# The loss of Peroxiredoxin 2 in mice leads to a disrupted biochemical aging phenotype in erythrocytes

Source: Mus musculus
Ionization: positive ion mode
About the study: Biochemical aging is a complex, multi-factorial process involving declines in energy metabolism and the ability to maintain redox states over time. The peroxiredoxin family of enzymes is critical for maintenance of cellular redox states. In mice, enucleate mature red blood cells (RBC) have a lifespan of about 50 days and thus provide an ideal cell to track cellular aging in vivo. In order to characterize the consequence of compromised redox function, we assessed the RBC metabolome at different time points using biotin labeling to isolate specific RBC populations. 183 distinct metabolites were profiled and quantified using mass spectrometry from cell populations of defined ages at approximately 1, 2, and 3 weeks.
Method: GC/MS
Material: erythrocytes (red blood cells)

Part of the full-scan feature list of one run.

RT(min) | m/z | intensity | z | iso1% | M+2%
14.96 | 223.1 | 9.4e4 | - | - | -
14.96 | 328.1 | 8.6e4 | - | - | -
14.97 | 343.0 | 1.5e5 | - | - | -
14.97 | 264.6 | 8.8e4 | - | - | -
14.97 | 67.1 | 7.8e4 | - | - | -
14.97 | 239.2 | 7.1e4 | 1 | 28 | -
14.97 | 72.1 | 1.6e5 | - | - | -
14.97 | 103.1 | 8.3e4 | - | - | -
14.98 | 134.1 | 7.7e4 | - | - | -
14.98 | 204.8 | 1.2e5 | - | - | -
14.99 | 343.1 | 2.4e5 | 1 | 26 | -
14.99 | 57.3 | 8.8e4 | - | - | -
14.99 | 120.2 | 7.6e4 | - | - | -
14.99 | 196.8 | 6.6e4 | - | - | -
14.99 | 94.6 | 1.3e5 | - | - | -
14.99 | 69.2 | 1.1e5 | - | - | -
14.99 | 145.2 | 1.1e5 | - | - | -
14.99 | 81.1 | 1.0e5 | - | - | -
15.00 | 129.1 | 2.8e5 | - | - | -
15.00 | 132.5 | 1.4e5 | - | - | -
15.00 | 95.2 | 1.2e5 | - | - | -
15.00 | 382.4 | 9.7e4 | - | - | -
15.00 | 219.2 | 8.8e4 | - | - | -
15.00 | 71.2 | 8.4e4 | - | - | -
15.00 | 367.3 | 7.8e4 | - | - | -
15.00 | 55.1 | 1.8e5 | - | - | -
15.00 | 131.2 | 1.1e5 | - | - | -
15.00 | 121.1 | 8.5e4 | - | - | -
15.00 | 134.1 | 7.3e4 | - | - | -
15.00 | 119.5 | 6.7e4 | - | - | -
15.01 | 117.0 | 1.3e5 | - | - | -
15.01 | 429.7 | 9.4e4 | - | - | -
15.01 | 354.5 | 8.1e4 | - | - | -
15.01 | 76.0 | 9.2e4 | - | - | -
15.01 | 269.1 | 7.5e4 | - | - | -
15.01 | 146.4 | 1.7e5 | - | - | -
15.01 | 197.2 | 7.6e4 | - | - | -
15.01 | 71.5 | 7.0e4 | - | - | -
15.02 | 328.0 | 1.1e5 | - | - | -
15.02 | 78.0 | 6.5e4 | - | - | -
15.02 | 205.1 | 1.5e5 | - | - | -
15.02 | 339.4 | 1.3e5 | - | - | -
15.03 | 401.2 | 8.3e4 | - | - | -
15.03 | 313.1 | 7.8e4 | - | - | -
15.03 | 96.2 | 2.0e5 | - | - | -
15.03 | 145.5 | 8.8e4 | - | - | -
15.03 | 201.3 | 6.9e4 | - | - | -
15.04 | 96.8 | 8.0e4 | - | - | -
15.04 | 357.1 | 7.1e4 | - | - | -
15.04 | 356.2 | 8.5e4 | - | - | -
15.04 | 130.8 | 7.7e4 | - | - | -
15.05 | 340.2 | 8.5e4 | - | - | -
15.05 | 95.3 | 1.3e5 | - | - | -
15.06 | 76.2 | 6.6e4 | - | - | -
15.07 | 415.1 | 1.1e5 | - | - | -
15.07 | 328.2 | 8.5e4 | - | - | -
15.07 | 503.2 | 6.6e4 | - | - | -
15.08 | 145.0 | 8.0e4 | - | - | -
15.09 | 429.2 | 1.9e5 | - | - | -
15.09 | 340.6 | 1.5e5 | - | - | -
15.09 | 204.4 | 8.2e4 | - | - | -
15.09 | 279.5 | 8.0e4 | - | - | -
15.09 | 80.9 | 7.4e4 | - | - | -
15.09 | 131.0 | 9.3e4 | - | - | -
15.09 | 253.0 | 9.2e4 | - | - | -
15.09 | 190.2 | 7.5e4 | - | - | -
15.09 | 205.8 | 1.3e5 | - | - | -
15.09 | 89.1 | 9.3e4 | - | - | -
15.09 | 162.7 | 6.9e4 | - | - | -
15.10 | 299.1 | 9.5e4 | - | - | -
15.11 | 266.2 | 8.9e4 | - | - | -
15.11 | 431.3 | 6.6e4 | - | - | -
15.11 | 197.1 | 7.5e4 | - | - | -
15.11 | 401.0 | 6.9e4 | - | - | -
15.12 | 192.2 | 1.9e5 | - | - | -
15.13 | 204.5 | 1.4e5 | - | - | -
15.13 | 283.5 | 7.5e4 | - | - | -
15.13 | 251.7 | 6.5e4 | - | - | -
15.13 | 414.9 | 7.3e4 | - | - | -
15.13 | 179.0 | 6.8e4 | 1 | 19 | -
15.14 | 129.1 | 9.6e4 | - | - | -
15.14 | 210.2 | 9.2e4 | - | - | -
15.14 | 266.2 | 6.6e4 | - | - | -
15.14 | 204.1 | 1.4e5 | - | - | -
15.14 | 195.2 | 8.4e4 | - | - | -
15.14 | 357.2 | 6.6e4 | - | - | -
15.15 | 190.7 | 1.7e5 | - | - | -
15.15 | 121.0 | 9.5e4 | - | - | -
15.15 | 71.2 | 7.6e4 | - | - | -
15.16 | 95.5 | 2.0e5 | - | - | -
15.16 | 135.3 | 1.1e5 | - | - | -
15.16 | 220.2 | 7.0e4 | - | - | -
15.16 | 146.2 | 9.9e4 | - | - | -
15.16 | 194.4 | 7.0e4 | - | - | -
15.16 | 279.0 | 6.5e4 | - | - | -
15.16 | 280.4 | 1.7e5 | - | - | -
15.17 | 430.1 | 1.0e5 | - | - | -
15.17 | 295.1 | 8.6e4 | - | - | -
15.18 | 268.1 | 8.9e4 | - | - | -
15.18 | 285.1 | 6.6e4 | - | - | -
